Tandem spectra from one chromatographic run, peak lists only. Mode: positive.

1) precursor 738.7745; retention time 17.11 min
720.615 ... 24 | 692.242 ... 21 | 681.804 ... 24 | 577.369 ... 167 | 576.476 ... 326 | 562.418 ... 51 | 561.447 ... 134 | 560.529 ... 59 | 560.359 ... 173 | 559.410 ... 270 | 558.396 ... 999 | 558.058 ... 34 | 547.366 ... 25 | 546.490 ... 21 | 482.147 ... 26 | 457.251 ... 25 | 396.184 ... 97 | 338.135 ... 25 | 300.145 ... 76 | 295.155 ... 31 | 294.189 ... 20 | 277.229 ... 23 | 277.024 ... 42 | 276.111 ... 299 | 261.125 ... 35 | 260.147 ... 48 | 259.042 ... 228 | 247.148 ... 24

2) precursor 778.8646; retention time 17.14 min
761.554 ... 325 | 760.489 ... 138 | 760.350 ... 268 | 759.647 ... 127 | 757.356 ... 165 | 754.209 ... 144 | 733.209 ... 199 | 721.804 ... 169 | 697.872 ... 137 | 697.133 ... 278 | 696.088 ... 294 | 679.397 ... 165 | 659.379 ... 134 | 616.378 ... 999 | 605.991 ... 243 | 599.398 ... 138 | 598.462 ... 263 | 524.178 ... 155 | 523.084 ... 126 | 521.264 ... 166 | 506.057 ... 248 | 497.177 ... 786 | 496.180 ... 775 | 481.210 ... 166 | 400.117 ... 153 | 371.964 ... 248 | 348.214 ... 406 | 283.116 ... 155

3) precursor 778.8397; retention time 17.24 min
776.027 ... 247 | 760.513 ... 891 | 696.314 ... 144 | 695.834 ... 337 | 681.616 ... 248 | 679.427 ... 173 | 617.303 ... 235 | 616.518 ... 220 | 600.446 ... 674 | 599.615 ... 212 | 598.474 ... 999 | 596.397 ... 205 | 592.585 ... 147 | 551.147 ... 225 | 541.272 ... 326 | 539.270 ... 97 | 522.330 ... 893 | 521.330 ... 475 | 497.306 ... 453 | 497.108 ... 234 | 496.161 ... 959 | 463.112 ... 437 | 381.209 ... 251 | 369.897 ... 453 | 349.209 ... 144 | 348.145 ... 111 | 316.053 ... 243 | 311.116 ... 323

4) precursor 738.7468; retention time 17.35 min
721.287 ... 48 | 720.214 ... 132 | 699.277 ... 58 | 697.116 ... 99 | 631.420 ... 40 | 626.398 ... 92 | 577.288 ... 141 | 576.404 ... 707 | 562.453 ... 79 | 561.525 ... 71 | 561.290 ... 123 | 560.553 ... 90 | 560.381 ... 374 | 559.406 ... 370 | 558.431 ... 999 | 539.523 ... 40 | 498.240 ... 63 | 457.268 ... 71 | 396.134 ... 60 | 390.084 ... 88 | 302.209 ... 77 | 300.125 ... 57 | 294.153 ... 98 | 293.969 ... 48 | 277.078 ... 145 | 276.071 ... 389 | 260.022 ... 59 | 259.147 ... 183

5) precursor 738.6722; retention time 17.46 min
721.866 ... 82 | 716.823 ... 121 | 695.944 ... 96 | 695.515 ... 106 | 694.272 ... 80 | 676.460 ... 88 | 655.018 ... 74 | 577.336 ... 236 | 576.521 ... 294 | 576.258 ... 95 | 560.670 ... 124 | 560.354 ... 75 | 559.600 ... 140 | 559.402 ... 540 | 558.461 ... 999 | 541.114 ... 109 | 513.428 ... 72 | 475.178 ... 82 | 456.141 ... 65 | 452.116 ... 134 | 395.147 ... 64 | 338.158 ... 81 | 300.177 ... 166 | 296.022 ... 127 | 294.177 ... 77 | 276.123 ... 535 | 265.116 ... 83 | 247.147 ... 74

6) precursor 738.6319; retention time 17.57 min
732.179 ... 93 | 730.304 ... 99 | 725.584 ... 66 | 719.116 ... 138 | 717.930 ... 76 | 702.055 ... 84 | 698.150 ... 94 | 697.686 ... 107 | 695.894 ... 49 | 695.754 ... 116 | 695.055 ... 178 | 694.710 ... 63 | 673.366 ... 135 | 578.398 ... 49 | 576.592 ... 261 | 560.391 ... 608 | 559.360 ... 593 | 558.388 ... 999 | 546.460 ... 150 | 475.397 ... 144 | 456.174 ... 67 | 396.304 ... 354 | 340.046 ... 476 | 300.878 ... 78 | 300.160 ... 320 | 276.207 ... 318 | 259.248 ... 243 | 258.999 ... 221

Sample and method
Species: Fungi
Instrument: amaZon X
Preparation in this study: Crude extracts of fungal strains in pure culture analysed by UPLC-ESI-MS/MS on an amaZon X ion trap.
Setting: root endosphere isolate
Material: crude extract of pure fungal culture
Method: UPLC-ESI-MS/MS, amaZon X
Dataset: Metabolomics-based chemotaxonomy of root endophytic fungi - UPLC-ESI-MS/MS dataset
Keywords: Endophytes, Fungi
